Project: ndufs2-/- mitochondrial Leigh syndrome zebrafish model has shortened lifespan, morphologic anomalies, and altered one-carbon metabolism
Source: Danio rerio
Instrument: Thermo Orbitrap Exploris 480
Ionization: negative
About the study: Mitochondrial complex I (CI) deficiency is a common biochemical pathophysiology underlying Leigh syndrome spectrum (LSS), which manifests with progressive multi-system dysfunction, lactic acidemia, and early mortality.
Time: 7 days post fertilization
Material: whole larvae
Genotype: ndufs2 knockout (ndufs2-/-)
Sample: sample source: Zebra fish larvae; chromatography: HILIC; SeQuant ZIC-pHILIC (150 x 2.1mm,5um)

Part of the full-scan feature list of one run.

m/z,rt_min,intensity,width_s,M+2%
327.025,4.69,2.6e6,7,40
243.063,4.71,3.7e6,9,-
378.047,4.73,2.2e7,7,32
135.032,4.73,2.0e7,6,4
611.159,4.73,4.0e6,20,4
295.088,4.76,4.0e7,21,-
294.085,4.78,3.3e8,21,1
589.177,4.78,3.8e7,16,3
82.954,4.78,1.5e7,9,-
234.064,4.78,1.4e7,20,-
295.082,4.78,6.0e6,17,-
135.032,4.80,3.6e7,7,-
128.011,4.80,7.0e6,16,-
243.063,4.80,4.4e6,6,-
357.081,4.80,3.1e6,21,-
296.089,4.85,3.4e6,21,-
135.032,4.88,3.7e7,6,-
243.063,4.88,4.3e6,10,-
531.172,4.90,1.2e7,13,2
135.032,4.92,3.7e7,9,-
203.057,4.92,2.8e6,20,-
128.036,4.92,2.6e6,11,-
128.011,4.95,7.3e6,16,-
236.079,4.97,7.7e7,16,1
255.234,4.97,1.1e7,64,-
103.040,4.97,6.6e6,4,-
473.166,4.99,3.7e6,11,-
165.023,4.99,2.5e6,9,8
292.070,5.07,6.0e6,13,-
103.040,5.09,1.1e8,4,1
214.078,5.09,4.3e6,9,-
115.040,5.09,2.7e6,16,-
103.040,5.11,1.2e8,6,1
128.036,5.11,2.8e6,11,-
103.040,5.14,1.1e8,6,1
234.064,5.14,4.2e7,7,-
215.074,5.14,1.5e7,10,1
87.009,5.14,4.3e6,7,-
104.044,5.16,4.6e6,4,-
170.021,5.21,4.5e6,13,-
234.064,5.23,5.6e7,14,1
203.057,5.23,2.7e6,23,-
141.017,5.28,5.6e6,6,-
128.011,5.31,7.0e6,11,-
164.072,5.35,7.5e6,4,-
141.017,5.38,5.9e6,9,-
195.034,5.40,5.1e6,10,5
128.011,5.43,6.9e6,6,-
130.088,5.43,2.5e6,4,-
164.072,5.47,7.0e7,6,-
128.011,5.47,7.8e6,14,-
267.074,5.47,2.9e6,6,-
130.088,5.52,1.1e8,6,-
164.072,5.52,7.6e7,11,-
131.091,5.52,7.0e6,4,-
146.966,5.55,4.3e6,7,-
254.016,5.57,7.8e6,7,2
267.074,5.57,6.1e6,7,-
247.167,5.59,2.9e6,7,-
176.093,5.59,2.8e6,11,-
130.088,5.62,3.2e8,6,-
236.005,5.62,2.7e6,9,-
210.089,5.64,1.2e7,17,-
128.011,5.64,7.4e6,7,-
212.091,5.64,4.5e6,14,-
283.165,5.64,3.3e6,20,-
130.088,5.66,2.8e8,6,-
218.104,5.66,5.1e7,7,1
281.100,5.66,7.5e6,9,2
128.036,5.66,2.7e6,16,-
218.104,5.69,5.5e7,10,1
219.107,5.69,5.5e6,10,-
154.026,5.69,2.5e6,11,-
130.088,5.71,3.4e8,14,-
128.011,5.71,8.0e6,9,-
130.088,5.76,1.6e8,6,-
101.025,5.76,3.6e6,10,-
130.088,5.78,2.1e8,7,-
254.016,5.78,6.7e6,7,-
181.051,5.78,3.9e6,4,-
130.088,5.81,2.1e8,9,-
128.011,5.81,9.2e6,17,-
226.997,5.81,7.3e6,17,32
130.088,5.83,2.2e8,7,-
103.040,5.83,1.1e7,6,-
141.017,5.83,5.6e6,30,-
131.091,5.85,1.5e7,11,-
181.051,5.85,7.6e6,7,-
190.073,5.85,3.0e6,7,-
150.042,5.85,2.7e6,4,-
89.025,5.90,6.7e6,4,-
101.025,5.90,5.7e6,16,-
128.036,5.90,3.1e6,17,-
130.088,5.93,1.3e8,7,-
255.234,5.93,1.1e7,20,-
131.091,5.93,6.0e6,7,-
180.053,5.93,4.3e6,10,-
151.027,5.97,9.2e6,10,-
151.046,5.97,2.6e6,13,-
89.025,6.00,3.9e8,4,1
186.046,6.00,1.3e7,4,1
89.025,6.02,7.7e8,4,1
187.042,6.05,1.2e8,6,1
150.043,6.05,3.7e7,7,-
186.046,6.05,3.1e7,9,24
160.062,6.05,1.2e7,9,-
201.039,6.05,5.5e6,10,-
89.025,6.07,7.5e8,6,1
203.083,6.07,1.8e7,16,1
89.025,6.09,6.4e8,4,1
187.042,6.09,1.2e8,10,1
103.040,6.09,2.1e7,4,-
201.058,6.09,1.2e7,4,-
148.044,6.09,7.5e6,11,4
150.043,6.12,1.9e7,11,-
151.027,6.12,8.2e6,9,-
226.997,6.12,3.2e6,16,-
171.028,6.12,2.7e6,11,-
202.120,6.12,2.5e6,9,-
103.040,6.14,5.2e7,7,1
101.025,6.14,4.9e6,10,-
200.062,6.14,4.7e6,7,33
236.080,6.19,4.0e6,9,-
141.017,6.26,6.0e6,6,-
101.025,6.28,5.0e6,19,-
152.083,6.28,4.6e6,7,-
196.073,6.31,5.2e8,13,-
89.025,6.31,1.1e8,10,-
116.072,6.31,1.5e7,6,-
415.136,6.31,1.2e7,23,-
255.234,6.31,1.1e7,17,-
431.110,6.31,3.3e6,21,8
128.036,6.33,1.5e7,4,-
114.056,6.35,1.5e7,4,-
196.077,6.35,3.3e6,11,-
201.026,6.35,3.0e6,24,-
119.035,6.38,4.7e6,10,-
116.072,6.40,1.5e8,6,-
197.077,6.40,4.7e7,9,1
114.056,6.40,3.3e7,6,1
152.083,6.40,5.0e6,13,-
114.056,6.43,4.1e7,6,1
128.036,6.43,2.0e7,14,-
146.046,6.43,1.7e7,7,2
154.063,6.43,1.1e7,16,-
196.076,6.43,4.2e6,19,77
196.070,6.43,3.6e6,14,-
110.073,6.43,2.4e6,16,-
116.072,6.45,1.7e8,4,-
197.077,6.45,4.4e7,6,-
117.075,6.45,9.6e6,11,-
181.018,6.45,4.8e6,6,-
196.073,6.47,5.0e8,14,-
116.072,6.47,1.7e8,6,-
114.056,6.47,4.2e7,7,1
393.154,6.47,2.1e7,21,2
130.088,6.47,1.6e7,16,-
179.057,6.47,4.7e6,9,-
116.072,6.50,1.5e8,6,-
116.072,6.55,1.0e8,7,-
117.075,6.55,4.1e6,10,-
89.025,6.57,5.1e7,14,-
141.017,6.62,6.3e6,7,-
146.046,6.64,4.6e6,7,-
226.997,6.69,5.4e6,10,-
191.020,6.69,2.5e6,9,-
130.088,6.71,9.9e6,6,-
128.011,6.71,6.9e6,24,-
141.017,6.71,6.9e6,4,1
157.037,6.71,5.2e6,6,-
201.026,6.71,4.4e6,11,15
187.073,6.71,3.4e6,11,-
180.067,6.74,1.4e7,4,-
146.046,6.78,1.5e7,10,-
180.067,6.81,3.7e7,6,1
141.017,6.81,7.0e6,20,-
180.067,6.83,3.7e7,9,1
116.072,6.83,1.5e7,14,-
146.046,6.83,1.4e7,9,-
128.011,6.83,9.5e6,14,-
130.088,6.86,9.3e6,21,-
181.018,6.86,5.4e6,10,4
189.041,6.86,2.8e6,10,-
103.040,6.86,2.4e6,11,-
180.067,6.88,2.9e7,6,-
89.025,6.88,2.3e7,6,-
179.057,6.90,6.9e6,13,-
171.042,6.90,6.4e6,10,-
155.047,6.90,5.4e6,6,-
89.025,6.93,2.5e7,14,-
128.036,6.93,3.9e6,13,-
102.056,6.95,5.9e6,6,-
146.046,6.97,1.4e7,10,-
236.043,6.97,2.5e6,11,-
146.046,7.00,1.3e7,9,-
173.057,7.00,3.0e6,9,-
128.011,7.02,9.3e6,11,-
179.057,7.02,7.3e6,20,1
89.025,7.05,1.5e7,7,-
155.002,7.07,3.0e6,30,-
228.994,7.07,2.8e6,26,-
208.048,7.09,8.6e6,6,-
88.041,7.09,6.5e6,6,-
173.057,7.12,8.7e7,6,1
127.052,7.12,7.3e6,4,-
284.268,7.12,2.4e6,14,-
155.047,7.14,2.3e7,13,-
505.156,7.14,1.2e7,6,1
255.234,7.14,1.1e7,33,-
130.088,7.14,7.4e6,10,-
280.062,7.14,2.8e6,10,3
173.057,7.17,1.2e8,11,1
252.074,7.17,1.1e8,14,1
208.048,7.17,1.2e7,10,-
127.052,7.17,1.0e7,9,-
174.060,7.17,7.7e6,10,-
347.121,7.17,4.1e6,9,-
527.138,7.17,3.6e6,10,-
209.034,7.17,2.6e6,9,-
165.020,7.19,4.5e6,37,-
155.002,7.19,3.8e6,23,-
130.088,7.21,6.9e6,10,-
215.033,7.21,3.1e6,6,-
187.098,7.26,3.9e6,7,-
209.034,7.26,2.5e6,9,37
243.099,7.29,3.4e6,4,-
259.130,7.29,2.8e6,10,-
88.041,7.31,1.2e7,11,-
89.025,7.31,1.0e7,14,-
130.062,7.31,7.0e6,4,-
215.033,7.31,5.6e6,9,34
245.115,7.31,3.7e6,9,-
420.103,7.31,3.6e6,7,-
208.986,7.31,2.6e6,7,-
264.090,7.31,2.5e6,9,-
179.056,7.33,4.6e7,7,1
226.997,7.33,1.7e7,11,30
135.030,7.33,8.5e6,10,-
173.009,7.33,4.3e6,7,-
167.021,7.36,3.4e8,6,-
130.062,7.36,4.4e7,4,-
179.056,7.36,3.9e7,6,1
243.099,7.36,9.2e6,6,-
156.044,7.36,7.2e6,9,27
168.018,7.36,6.2e6,6,-
347.085,7.36,3.0e6,7,-
142.999,7.36,2.5e6,14,-
167.021,7.38,4.8e8,13,1
88.041,7.38,6.6e7,6,-
335.050,7.40,1.0e8,10,1
168.025,7.40,2.6e7,9,1
180.088,7.40,2.4e7,7,1
112.052,7.40,6.3e6,7,-
173.009,7.40,4.4e6,14,-
297.109,7.40,2.9e6,11,-
336.047,7.40,2.8e6,10,-
203.056,7.43,1.2e8,4,-
130.062,7.43,5.6e7,7,-
154.063,7.43,1.9e7,4,-
166.039,7.43,4.7e6,9,-
167.024,7.43,2.5e6,10,107
118.051,7.45,3.6e7,4,-
180.088,7.45,1.7e7,9,-
283.265,7.45,1.1e7,16,-
135.030,7.47,6.6e6,10,-
116.072,7.47,6.2e6,17,-
242.080,7.47,4.9e6,11,-
167.019,7.47,3.5e6,11,-
88.041,7.50,1.0e8,9,1
347.080,7.50,2.7e6,9,-
188.033,7.50,2.6e6,4,-
203.056,7.52,1.7e9,9,1
449.076,7.52,1.8e7,6,-
165.041,7.52,4.0e6,6,-
330.101,7.52,2.4e6,9,-
415.106,7.55,1.4e8,16,2
88.041,7.55,8.8e7,14,1
118.051,7.55,7.6e7,7,-
414.110,7.55,3.4e7,9,71
178.037,7.55,2.7e7,9,-
99.009,7.55,2.0e7,11,-
185.046,7.55,1.3e7,10,-
155.035,7.55,7.4e6,11,-
112.052,7.55,5.5e6,13,-
153.020,7.55,5.5e6,11,-
127.040,7.55,3.6e6,10,-
154.062,7.57,1.1e8,6,-
171.030,7.57,5.3e7,10,1
203.060,7.57,1.2e7,10,-
203.061,7.57,5.5e6,9,-
188.033,7.57,4.4e6,9,-
129.020,7.57,3.2e6,13,-
124.008,7.59,5.4e7,4,-
449.076,7.59,1.3e7,6,5
203.053,7.59,9.6e6,12,-
271.005,7.62,4.7e6,6,-
203.056,7.64,1.6e9,9,-
124.008,7.67,1.9e8,11,5
204.060,7.67,7.4e7,6,-
249.023,7.67,2.5e7,7,8
288.121,7.67,4.4e6,11,-
128.036,7.67,3.9e6,9,-
108.013,7.67,2.9e6,10,-
124.008,7.69,1.9e8,6,5
145.062,7.69,1.8e7,4,-
499.052,7.69,5.0e6,9,16
874.097,7.69,2.6e6,7,25
749.082,7.69,2.5e6,9,43
195.051,7.71,1.3e7,6,-
263.071,7.71,2.7e6,6,7
124.008,7.74,1.2e8,6,-
88.041,7.74,2.6e7,20,-
146.066,7.74,4.2e6,4,-
407.101,7.74,4.2e6,9,-
145.062,7.76,1.5e8,4,1
195.051,7.76,1.9e7,11,1
146.065,7.78,9.0e6,9,-
116.072,7.78,4.6e6,11,-
145.062,7.81,1.5e8,9,1
167.021,7.81,1.4e7,8,-
127.052,7.81,9.3e6,10,-
128.036,7.81,7.9e6,17,-
787.118,7.81,4.3e6,10,5
165.041,7.81,3.6e6,10,16
145.062,7.83,1.2e8,6,1
540.055,7.83,2.4e7,11,2
102.056,7.86,1.0e7,11,-
662.103,7.86,1.0e7,11,5
145.062,7.88,9.5e7,7,-
283.265,7.90,1.4e7,34,2
131.046,7.90,1.3e7,6,-
89.025,7.90,9.9e6,14,-
175.025,7.90,8.2e6,4,-
231.099,7.90,7.9e6,9,-
154.063,7.93,1.0e7,9,-
173.009,7.93,3.4e6,6,-
194.032,7.93,2.8e6,9,-
226.997,7.95,1.7e7,16,33
208.986,7.95,3.4e6,17,32
142.999,7.95,3.2e6,10,-
165.020,7.97,7.7e6,16,-
104.036,8.00,2.7e6,4,-
130.088,8.02,6.7e6,37,-
174.017,8.02,6.6e6,9,-
116.072,8.02,4.9e6,13,-
112.052,8.02,3.7e6,14,-
403.556,8.02,2.4e6,13,-
175.025,8.05,2.6e8,6,1
89.025,8.05,8.1e6,10,-
195.051,8.05,6.8e6,9,-
351.057,8.05,5.7e6,6,-
115.004,8.05,4.8e6,10,-
165.020,8.07,2.0e7,6,-
346.056,8.07,1.6e7,10,1
359.043,8.07,1.2e7,7,2
664.119,8.07,9.5e6,11,3
358.047,8.07,3.2e6,10,57
328.059,8.07,2.9e6,13,-
306.077,8.09,7.2e7,10,4
104.036,8.09,2.0e7,10,1
255.233,8.09,1.3e7,67,2
146.046,8.09,1.2e7,4,-
154.063,8.09,2.6e6,11,-
118.051,8.09,2.6e6,31,-
175.025,8.12,2.0e8,13,1
165.020,8.12,2.9e7,6,-
159.067,8.12,5.1e6,6,-
121.030,8.12,3.7e6,13,-
214.049,8.14,8.6e6,10,2
242.080,8.14,7.9e6,17,-
168.043,8.14,5.7e6,7,-
146.046,8.16,2.0e8,4,1
128.036,8.16,1.8e7,6,-
173.057,8.16,1.2e7,10,-
146.046,8.19,2.7e8,6,1
165.020,8.19,2.4e7,7,-
147.049,8.19,1.8e7,6,-
102.056,8.19,1.3e7,6,-
168.043,8.19,5.4e6,17,-
112.052,8.19,3.2e6,40,-
128.036,8.21,2.8e7,4,1
89.025,8.21,8.8e6,13,-
315.082,8.21,6.7e6,9,-
146.046,8.24,3.2e8,9,1
168.028,8.24,2.8e6,11,-
128.036,8.26,2.6e7,6,-
132.030,8.26,1.5e7,6,2
102.056,8.26,1.3e7,10,-
128.010,8.26,3.6e6,14,-
146.046,8.28,1.4e8,4,-
132.030,8.28,3.6e7,6,1
165.020,8.28,3.1e7,9,-
175.048,8.28,6.1e6,4,-
88.041,8.28,5.6e6,19,-
130.088,8.28,4.8e6,29,-
121.030,8.28,4.2e6,9,-
116.072,8.28,3.9e6,27,-
132.031,8.31,4.6e7,4,1
160.062,8.31,1.4e7,9,1
267.073,8.31,9.7e6,10,2
